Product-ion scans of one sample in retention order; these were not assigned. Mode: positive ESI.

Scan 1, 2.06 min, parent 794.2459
[
153.054 ... 5
166.050 ... 17
181.037 ... 10
194.045 ... 18
196.060 ... 61
197.064 ... 6
212.055 ... 11
224.055 ... 100
225.059 ... 13
242.066 ... 55
243.069 ... 7
]

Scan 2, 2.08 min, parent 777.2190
[
110.060 ... 4
123.044 ... 5
137.047 ... 5
138.055 ... 5
153.054 ... 5
166.050 ... 91
167.053 ... 9
181.037 ... 12
194.045 ... 100
195.048 ... 11
196.060 ... 61
197.064 ... 7
212.055 ... 38
224.055 ... 97
225.059 ... 13
242.066 ... 23
]

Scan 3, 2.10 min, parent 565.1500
[
85.030 ... 17
147.044 ... 20
166.050 ... 34
181.039 ... 16
194.045 ... 42
196.060 ... 70
224.055 ... 100
242.070 ... 21
295.060 ... 33
307.060 ... 24
325.070 ... 47
337.071 ... 31
349.070 ... 36
379.081 ... 72
380.085 ... 19
391.081 ... 33
397.091 ... 26
409.092 ... 36
427.102 ... 40
451.101 ... 19
481.113 ... 20
511.122 ... 18
]

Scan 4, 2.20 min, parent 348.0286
[
95.050 ... 8
151.979 ... 19
181.990 ... 44
200.001 ... 9
209.985 ... 100
210.988 ... 9
212.001 ... 22
212.986 ... 10
221.985 ... 16
225.980 ... 10
227.996 ... 7
230.995 ... 9
237.980 ... 19
239.995 ... 46
243.979 ... 7
255.990 ... 49
256.998 ... 7
265.975 ... 33
283.985 ... 9
285.985 ... 10
307.001 ... 19
325.012 ... 13
]

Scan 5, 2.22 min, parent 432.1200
[
89.060 ... 4
111.046 ... 4
137.049 ... 6
155.070 ... 27
166.050 ... 17
173.081 ... 6
179.058 ... 5
181.037 ... 7
194.048 ... 4
196.060 ... 28
208.064 ... 5
224.035 ... 6
224.055 ... 100
225.059 ... 14
271.060 ... 5
]

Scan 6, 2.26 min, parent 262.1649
[
81.071 ... 6
84.960 ... 100
87.045 ... 6
102.972 ... 25
118.087 ... 4
120.983 ... 17
123.118 ... 17
143.096 ... 13
145.051 ... 5
155.071 ... 4
158.081 ... 60
172.099 ... 15
173.083 ... 6
202.111 ... 13
240.021 ... 4
]

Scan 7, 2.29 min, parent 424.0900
[
81.071 ... 6
123.118 ... 6
127.040 ... 5
143.011 ... 4
144.020 ... 5
151.040 ... 10
169.050 ... 24
173.023 ... 5
174.030 ... 6
185.045 ... 17
202.111 ... 15
203.055 ... 19
213.037 ... 100
214.043 ... 9
216.009 ... 4
216.029 ... 5
231.047 ... 35
259.043 ... 36
395.061 ... 76
424.093 ... 14
]

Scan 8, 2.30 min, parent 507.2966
[
112.114 ... 8
119.050 ... 11
120.058 ... 8
143.156 ... 4
155.118 ... 16
163.041 ... 4
196.060 ... 6
212.178 ... 4
224.055 ... 15
243.219 ... 10
265.086 ... 40
266.089 ... 9
271.108 ... 18
329.119 ... 5
336.163 ... 4
347.123 ... 15
419.204 ... 5
436.230 ... 4
457.135 ... 4
475.145 ... 5
476.253 ... 6
507.297 ... 100
]

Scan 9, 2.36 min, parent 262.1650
[
84.960 ... 100
87.045 ... 6
102.092 ... 5
102.972 ... 23
120.982 ... 13
123.118 ... 11
143.095 ... 8
158.081 ... 46
172.099 ... 9
193.140 ... 8
202.111 ... 10
]

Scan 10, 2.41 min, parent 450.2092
[
91.056 ... 5
93.034 ... 11
106.042 ... 9
121.066 ... 10
125.061 ... 7
131.051 ... 5
137.062 ... 5
147.046 ... 5
149.060 ... 40
153.091 ... 11
155.070 ... 12
166.052 ... 6
177.055 ... 27
181.086 ... 27
196.063 ... 9
209.081 ... 100
210.084 ... 16
224.055 ... 28
225.059 ... 11
325.041 ... 5
433.207 ... 13
434.220 ... 6
]

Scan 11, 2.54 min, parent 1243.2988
[
287.059 ... 4
331.100 ... 21
633.143 ... 100
634.147 ... 35
]

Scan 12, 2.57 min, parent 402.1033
[
110.060 ... 9
166.050 ... 34
177.057 ... 5
194.045 ... 100
195.048 ... 14
]

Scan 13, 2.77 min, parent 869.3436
[
166.089 ... 7
204.066 ... 24
273.128 ... 7
287.059 ... 5
289.123 ... 5
315.138 ... 5
333.144 ... 100
334.148 ... 20
351.104 ... 4
351.155 ... 11
657.265 ... 6
]

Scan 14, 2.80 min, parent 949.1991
[
185.042 ... 13
308.033 ... 5
309.037 ... 12
338.046 ... 7
339.047 ... 13
471.090 ... 100
472.094 ... 25
501.031 ... 5
501.100 ... 94
502.103 ... 27
]

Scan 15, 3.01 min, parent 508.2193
[
85.030 ... 5
114.093 ... 12
121.066 ... 8
127.040 ... 5
148.054 ... 9
149.062 ... 13
177.055 ... 25
181.088 ... 4
191.070 ... 21
209.081 ... 24
237.076 ... 81
238.079 ... 16
289.059 ... 10
317.066 ... 77
318.069 ... 100
319.072 ... 19
]

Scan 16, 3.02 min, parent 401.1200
[
81.035 ... 6
91.055 ... 5
95.050 ... 7
98.976 ... 11
116.987 ... 9
119.087 ... 17
123.118 ... 9
127.040 ... 8
134.998 ... 6
166.052 ... 34
167.072 ... 12
177.009 ... 8
177.057 ... 31
194.045 ... 87
202.110 ... 17
219.021 ... 48
237.028 ... 50
315.112 ... 100
316.120 ... 22
333.122 ... 97
334.131 ... 18
357.129 ... 17
]

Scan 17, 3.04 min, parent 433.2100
[
75.045 ... 7
83.050 ... 7
111.046 ... 15
129.056 ... 5
155.070 ... 100
156.076 ... 9
167.072 ... 8
173.083 ... 20
181.052 ... 7
204.069 ... 10
217.111 ... 12
273.079 ... 8
287.055 ... 31
288.063 ... 7
303.048 ... 11
329.071 ... 7
353.072 ... 8
389.187 ... 9
397.092 ... 11
415.106 ... 5
433.207 ... 32
]

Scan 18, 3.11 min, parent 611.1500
[
85.029 ... 5
135.044 ... 4
145.029 ... 5
163.039 ... 100
164.042 ... 11
287.055 ... 26
288.058 ... 6
303.050 ... 38
304.053 ... 8
307.086 ... 5
]

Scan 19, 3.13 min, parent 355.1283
[
81.071 ... 12
90.978 ... 7
95.087 ... 5
102.092 ... 6
123.118 ... 29
137.061 ... 16
143.096 ... 8
145.030 ... 9
145.051 ... 9
151.041 ... 9
163.039 ... 100
164.044 ... 8
177.057 ... 6
202.111 ... 31
220.937 ... 9
279.115 ... 20
288.925 ... 6
290.145 ... 6
308.904 ... 5
323.099 ... 56
324.109 ... 17
355.133 ... 22
]

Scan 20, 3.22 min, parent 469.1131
[
81.071 ... 3
85.029 ... 2
87.045 ... 3
89.061 ... 2
97.030 ... 2
114.093 ... 2
127.040 ... 3
155.036 ... 3
177.058 ... 3
223.172 ... 2
287.060 ... 2
289.055 ... 4
314.082 ... 2
315.055 ... 7
315.090 ... 7
316.062 ... 3
385.121 ... 8
404.068 ... 2
423.070 ... 20
424.080 ... 4
454.098 ... 3
469.113 ... 100
]

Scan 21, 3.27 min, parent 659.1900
[
151.039 ... 24
315.050 ... 6
329.065 ... 11
331.081 ... 100
332.085 ... 21
497.145 ... 15
498.151 ... 6
]

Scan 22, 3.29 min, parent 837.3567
[
138.093 ... 21
166.087 ... 36
204.066 ... 63
269.131 ... 12
287.144 ... 22
325.123 ... 35
339.139 ... 24
355.134 ... 23
357.151 ... 23
367.135 ... 26
399.163 ... 31
446.180 ... 21
458.172 ... 61
459.183 ... 20
488.189 ... 27
611.250 ... 100
612.254 ... 38
643.283 ... 21
682.261 ... 54
683.279 ... 26
714.296 ... 25
773.317 ... 28
]

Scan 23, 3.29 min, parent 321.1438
[
81.071 ... 26
84.082 ... 6
99.046 ... 5
121.103 ... 5
123.117 ... 37
143.096 ... 27
144.050 ... 5
145.051 ... 10
146.982 ... 100
163.040 ... 17
173.013 ... 9
173.083 ... 5
174.970 ... 8
177.057 ... 7
184.135 ... 5
198.970 ... 8
202.107 ... 34
203.046 ... 9
216.982 ... 8
221.058 ... 26
245.000 ... 8
255.034 ... 7
]

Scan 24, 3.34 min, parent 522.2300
[
81.071 ... 17
85.029 ... 8
89.061 ... 5
95.087 ... 8
105.019 ... 5
107.087 ... 5
123.118 ... 10
127.041 ... 15
148.054 ... 12
149.060 ... 16
162.032 ... 4
177.055 ... 19
191.070 ... 27
203.179 ... 30
204.185 ... 4
205.198 ... 10
207.067 ... 5
209.084 ... 13
221.193 ... 9
237.076 ... 100
238.080 ... 17
]

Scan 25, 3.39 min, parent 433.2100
[
81.071 ... 4
83.050 ... 7
111.046 ... 15
123.118 ... 7
155.070 ... 100
156.074 ... 9
173.081 ... 17
202.110 ... 6
217.107 ... 16
389.180 ... 10
433.206 ... 35
]

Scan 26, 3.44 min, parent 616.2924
[
81.071 ... 13
105.071 ... 5
107.087 ... 5
119.087 ... 8
145.062 ... 6
248.885 ... 5
268.089 ... 13
272.082 ... 5
273.188 ... 10
280.141 ... 29
291.200 ... 29
292.201 ... 6
298.152 ... 24
322.188 ... 6
382.159 ... 9
451.227 ... 100
452.230 ... 32
469.236 ... 29
470.248 ... 6
569.302 ... 21
570.308 ... 7
571.302 ... 5
]

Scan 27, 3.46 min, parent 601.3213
[
89.061 ... 3
97.029 ... 2
114.092 ... 2
133.087 ... 2
143.062 ... 1
177.056 ... 2
177.113 ... 2
184.074 ... 2
215.131 ... 15
439.271 ... 2
551.761 ... 2
601.319 ... 100
]

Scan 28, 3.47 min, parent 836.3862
[
81.071 ... 7
168.087 ... 14
231.047 ... 10
264.146 ... 7
270.103 ... 14
271.114 ... 7
275.201 ... 12
338.177 ... 9
355.187 ... 6
356.188 ... 28
357.198 ... 6
424.253 ... 11
458.209 ... 24
459.214 ... 9
509.282 ... 7
527.278 ... 100
528.282 ... 33
581.291 ... 10
599.311 ... 8
656.336 ... 8
674.332 ... 22
675.334 ... 12
]

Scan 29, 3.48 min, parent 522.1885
[
295.112 ... 9
339.104 ... 7
367.092 ... 15
368.103 ... 6
369.113 ... 8
399.119 ... 100
400.122 ... 29
]

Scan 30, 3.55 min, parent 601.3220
[
76.923 ... 3
87.045 ... 3
89.061 ... 6
97.030 ... 3
147.045 ... 6
216.125 ... 10
313.239 ... 3
383.154 ... 4
384.115 ... 3
384.158 ... 3
521.377 ... 3
601.320 ... 100
]

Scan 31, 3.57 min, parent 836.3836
[
81.071 ... 7
138.093 ... 7
166.088 ... 7
170.102 ... 10
204.066 ... 93
205.072 ... 23
231.047 ... 10
272.123 ... 9
275.204 ... 8
317.155 ... 100
318.157 ... 27
325.123 ... 20
356.193 ... 21
357.151 ... 19
458.214 ... 10
488.389 ... 7
527.277 ... 70
528.293 ... 26
529.290 ... 58
674.339 ... 12
675.332 ... 9
676.362 ... 10
]

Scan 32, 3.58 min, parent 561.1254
[
284.072 ... 16
285.075 ... 4
299.060 ... 11
312.068 ... 7
315.055 ... 9
316.062 ... 6
329.065 ... 10
330.078 ... 6
331.045 ... 4
331.081 ... 71
332.084 ... 16
501.103 ... 15
502.115 ... 5
561.124 ... 100
]

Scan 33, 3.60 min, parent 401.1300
[
81.071 ... 64
85.030 ... 7
95.087 ... 8
107.087 ... 6
123.044 ... 6
123.118 ... 20
127.041 ... 8
137.135 ... 28
177.056 ... 9
194.045 ... 29
202.110 ... 17
267.081 ... 7
281.095 ... 6
295.112 ... 23
296.116 ... 6
323.106 ... 6
326.093 ... 8
341.113 ... 100
342.123 ... 25
357.194 ... 7
369.107 ... 74
370.119 ... 22
]

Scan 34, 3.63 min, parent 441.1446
[
81.071 ... 20
98.976 ... 31
116.986 ... 29
117.093 ... 25
134.998 ... 17
149.014 ... 14
158.996 ... 51
173.012 ... 50
177.007 ... 32
191.023 ... 33
201.010 ... 14
219.018 ... 34
237.028 ... 38
352.284 ... 54
353.288 ... 27
355.143 ... 100
356.151 ... 17
373.154 ... 59
374.164 ... 16
397.153 ... 49
423.360 ... 18
424.368 ... 16
]

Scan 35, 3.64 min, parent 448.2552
[
81.071 ... 20
85.029 ... 5
95.087 ... 6
104.994 ... 20
111.046 ... 4
123.118 ... 6
137.134 ... 4
149.060 ... 21
151.039 ... 4
155.070 ... 44
173.083 ... 7
183.029 ... 5
217.110 ... 6
287.055 ... 100
288.062 ... 13
321.172 ... 18
322.173 ... 9
361.165 ... 7
433.207 ... 39
]

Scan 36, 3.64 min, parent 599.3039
[
95.966 ... 1
100.028 ... 1
106.139 ... 2
115.915 ... 1
119.087 ... 2
147.046 ... 9
163.821 ... 1
184.075 ... 2
331.085 ... 2
371.119 ... 3
437.251 ... 2
464.004 ... 2
515.210 ... 14
516.219 ... 3
580.886 ... 2
599.303 ... 100
]

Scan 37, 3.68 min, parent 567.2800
[
89.061 ... 10
120.082 ... 3
133.088 ... 5
144.051 ... 4
147.046 ... 19
184.076 ... 7
188.101 ... 3
338.009 ... 4
407.090 ... 3
407.251 ... 4
529.922 ... 4
567.278 ... 100
]

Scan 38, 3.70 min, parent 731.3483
[
95.103 ... 2
96.908 ... 2
105.020 ... 2
151.194 ... 3
331.083 ... 4
337.774 ... 3
569.301 ... 12
649.800 ... 3
731.344 ... 100
]

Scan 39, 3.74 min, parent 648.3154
[
76.023 ... 10
109.103 ... 19
137.098 ... 12
155.109 ... 8
162.022 ... 26
173.120 ... 19
179.048 ... 29
233.063 ... 13
285.132 ... 9
291.200 ... 9
308.098 ... 11
323.173 ... 11
348.199 ... 22
366.209 ... 37
367.220 ... 9
398.239 ... 15
451.236 ... 9
469.237 ... 32
470.246 ... 9
501.263 ... 100
502.266 ... 33
503.274 ... 10
]

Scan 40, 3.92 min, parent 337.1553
[
81.071 ... 4
123.119 ... 5
144.083 ... 4
145.028 ... 29
177.055 ... 100
178.058 ... 14
]

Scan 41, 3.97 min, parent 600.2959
[
81.071 ... 5
168.084 ... 11
231.043 ... 5
264.142 ... 4
270.103 ... 10
271.109 ... 4
275.201 ... 8
282.152 ... 25
283.155 ... 5
350.215 ... 13
368.225 ... 9
384.171 ... 23
385.176 ... 9
453.183 ... 4
453.242 ... 100
454.245 ... 34
455.242 ... 5
525.261 ... 4
600.298 ... 6
]

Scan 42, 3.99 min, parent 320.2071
[
81.071 ... 18
85.066 ... 32
91.056 ... 80
95.087 ... 27
101.061 ... 38
110.002 ... 16
111.045 ... 42
113.061 ... 23
123.118 ... 100
129.056 ... 21
136.077 ... 29
139.113 ... 64
143.096 ... 18
145.051 ... 21
160.114 ... 76
161.062 ... 24
202.110 ... 38
228.236 ... 37
275.119 ... 18
310.233 ... 17
]

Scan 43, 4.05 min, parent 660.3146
[
76.023 ... 14
81.071 ... 24
97.102 ... 9
125.097 ... 9
162.024 ... 24
179.051 ... 23
194.102 ... 9
231.046 ... 19
233.063 ... 22
303.199 ... 10
329.072 ... 25
331.088 ... 29
335.171 ... 16
346.189 ... 10
378.217 ... 21
463.230 ... 9
479.133 ... 48
480.148 ... 18
481.237 ... 38
513.263 ... 100
514.266 ... 36
515.276 ... 10
]

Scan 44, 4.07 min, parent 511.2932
[
81.071 ... 17
85.030 ... 15
91.040 ... 21
93.071 ... 12
95.087 ... 14
97.030 ... 14
105.071 ... 18
119.087 ... 16
121.102 ... 12
127.041 ... 18
131.087 ... 17
133.103 ... 25
135.119 ... 14
147.117 ... 24
159.118 ... 11
257.194 ... 21
259.206 ... 24
275.200 ... 100
276.204 ... 33
349.238 ... 31
351.259 ... 23
391.254 ... 15
]

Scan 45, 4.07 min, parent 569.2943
[
123.118 ... 2
151.064 ... 2
184.075 ... 3
202.110 ... 4
235.248 ... 2
240.875 ... 2
289.197 ... 2
331.087 ... 2
489.154 ... 3
510.465 ... 3
569.293 ... 100
]

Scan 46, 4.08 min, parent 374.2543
[
79.055 ... 8
81.071 ... 28
83.087 ... 11
91.055 ... 9
93.071 ... 10
95.087 ... 8
97.102 ... 19
105.071 ... 11
107.087 ... 24
109.102 ... 10
119.087 ... 20
123.119 ... 29
125.097 ... 11
133.103 ... 22
143.096 ... 8
145.103 ... 19
147.118 ... 21
194.047 ... 12
202.111 ... 26
257.193 ... 9
275.200 ... 100
276.208 ... 26
]

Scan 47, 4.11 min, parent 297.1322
[
95.087 ... 7
123.118 ... 6
133.065 ... 100
134.070 ... 11
232.932 ... 7
297.131 ... 88
]

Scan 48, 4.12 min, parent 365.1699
[
81.071 ... 12
93.071 ... 5
95.087 ... 9
105.071 ... 4
107.086 ... 6
121.103 ... 8
123.118 ... 11
133.102 ... 8
135.118 ... 4
141.090 ... 4
146.982 ... 97
149.014 ... 4
164.992 ... 20
203.047 ... 10
247.071 ... 52
265.081 ... 100
266.089 ... 13
275.201 ... 39
284.133 ... 13
293.058 ... 5
321.148 ... 11
349.236 ... 18
]

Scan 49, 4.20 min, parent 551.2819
[
119.051 ... 2
147.044 ... 12
148.049 ... 1
172.053 ... 1
177.056 ... 1
184.059 ... 1
184.076 ... 5
191.073 ... 1
215.072 ... 1
339.129 ... 1
389.230 ... 3
551.283 ... 100
]

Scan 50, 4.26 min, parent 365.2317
[
123.118 ... 7
126.053 ... 64
202.110 ... 7
240.232 ... 40
241.239 ... 7
262.189 ... 4
262.214 ... 57
263.217 ... 12
291.201 ... 8
307.272 ... 78
308.276 ... 17
365.236 ... 100
]

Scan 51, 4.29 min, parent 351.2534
[
79.055 ... 34
81.070 ... 44
91.055 ... 34
93.070 ... 59
95.086 ... 32
105.070 ... 40
107.086 ... 44
119.086 ... 46
121.101 ... 39
133.101 ... 55
135.117 ... 49
145.101 ... 23
147.117 ... 54
149.134 ... 34
159.117 ... 28
161.133 ... 48
175.148 ... 24
185.132 ... 24
241.195 ... 39
259.206 ... 100
260.213 ... 21
277.217 ... 21
]

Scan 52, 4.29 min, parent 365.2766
[
126.053 ... 92
127.057 ... 4
240.232 ... 52
241.239 ... 9
262.189 ... 5
262.214 ... 72
263.217 ... 15
307.272 ... 100
308.275 ... 23
]

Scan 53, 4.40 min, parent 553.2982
[
76.946 ... 1
77.025 ... 1
93.071 ... 1
97.028 ... 1
184.073 ... 15
207.964 ... 1
277.220 ... 2
316.189 ... 1
331.087 ... 8
351.256 ... 2
383.286 ... 2
534.848 ... 1
553.298 ... 100
]

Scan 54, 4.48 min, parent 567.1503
[
104.107 ... 4
151.039 ... 13
184.074 ... 6
237.076 ... 6
315.049 ... 7
331.081 ... 100
332.084 ... 18
]

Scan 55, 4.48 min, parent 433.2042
[
81.071 ... 6
83.050 ... 8
93.071 ... 5
95.087 ... 7
105.071 ... 7
111.046 ... 16
129.056 ... 6
155.070 ... 100
156.074 ... 10
173.081 ... 22
217.107 ... 16
335.264 ... 9
389.189 ... 8
433.207 ... 41
]

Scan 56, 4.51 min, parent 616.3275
[
95.087 ... 6
117.091 ... 26
170.100 ... 35
175.133 ... 16
231.047 ... 8
272.119 ... 24
273.130 ... 10
277.220 ... 10
366.253 ... 9
384.262 ... 7
469.273 ... 100
470.277 ... 32
471.282 ... 8
541.305 ... 9
]

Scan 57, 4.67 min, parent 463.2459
[
79.056 ... 16
81.071 ... 29
91.056 ... 16
93.071 ... 28
95.087 ... 21
99.082 ... 22
105.071 ... 7
107.087 ... 19
119.087 ... 13
121.103 ... 24
133.066 ... 15
133.103 ... 13
135.117 ... 25
151.114 ... 15
161.135 ... 14
179.143 ... 90
180.149 ... 14
277.216 ... 63
278.223 ... 13
303.055 ... 15
351.253 ... 100
352.256 ... 29
]

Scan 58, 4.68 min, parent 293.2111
[
79.055 ... 19
81.070 ... 35
83.086 ... 23
91.055 ... 21
93.070 ... 30
95.050 ... 100
95.086 ... 29
97.102 ... 27
105.070 ... 25
107.086 ... 48
119.087 ... 27
121.101 ... 22
125.097 ... 38
133.101 ... 26
145.101 ... 26
149.096 ... 51
163.112 ... 44
189.115 ... 19
223.133 ... 65
275.201 ... 95
276.204 ... 31
293.215 ... 76
]

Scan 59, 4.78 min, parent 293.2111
[
79.055 ... 36
81.070 ... 96
83.086 ... 37
91.055 ... 26
93.070 ... 39
95.051 ... 44
95.087 ... 51
105.071 ... 45
107.086 ... 45
109.066 ... 35
119.086 ... 49
121.102 ... 36
133.101 ... 52
145.101 ... 27
147.117 ... 41
149.096 ... 24
151.114 ... 26
163.112 ... 24
275.200 ... 100
276.209 ... 27
277.221 ... 27
293.215 ... 83
]

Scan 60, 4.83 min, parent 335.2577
[
79.055 ... 34
81.070 ... 100
83.086 ... 16
91.055 ... 18
93.070 ... 52
95.086 ... 100
105.070 ... 17
107.086 ... 34
109.102 ... 58
119.086 ... 21
121.101 ... 42
123.117 ... 24
133.101 ... 20
135.117 ... 33
145.101 ... 22
147.117 ... 16
149.133 ... 18
161.133 ... 18
163.151 ... 16
173.135 ... 13
243.211 ... 18
261.222 ... 25
]

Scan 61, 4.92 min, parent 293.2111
[
79.055 ... 26
81.070 ... 98
83.087 ... 26
91.055 ... 26
93.070 ... 32
95.086 ... 35
97.102 ... 30
105.070 ... 34
107.086 ... 36
109.065 ... 62
109.102 ... 22
119.086 ... 34
121.101 ... 26
125.096 ... 34
131.086 ... 20
133.101 ... 34
145.103 ... 22
147.117 ... 37
189.112 ... 21
275.200 ... 100
276.204 ... 26
277.216 ... 27
]

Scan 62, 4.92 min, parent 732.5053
[
282.279 ... 15
300.290 ... 17
318.300 ... 100
319.303 ... 22
]

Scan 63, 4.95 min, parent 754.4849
[
86.098 ... 8
125.001 ... 4
184.073 ... 100
437.193 ... 99
438.197 ... 29
]

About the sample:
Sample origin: Zea mays
MS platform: Q-Exactive
Health: infected
Method: Q-Exactive LC-MS/MS
Study: 3D-Maize I
Tags: Maize, Metabolomics, LC-MS/MS
MassIVE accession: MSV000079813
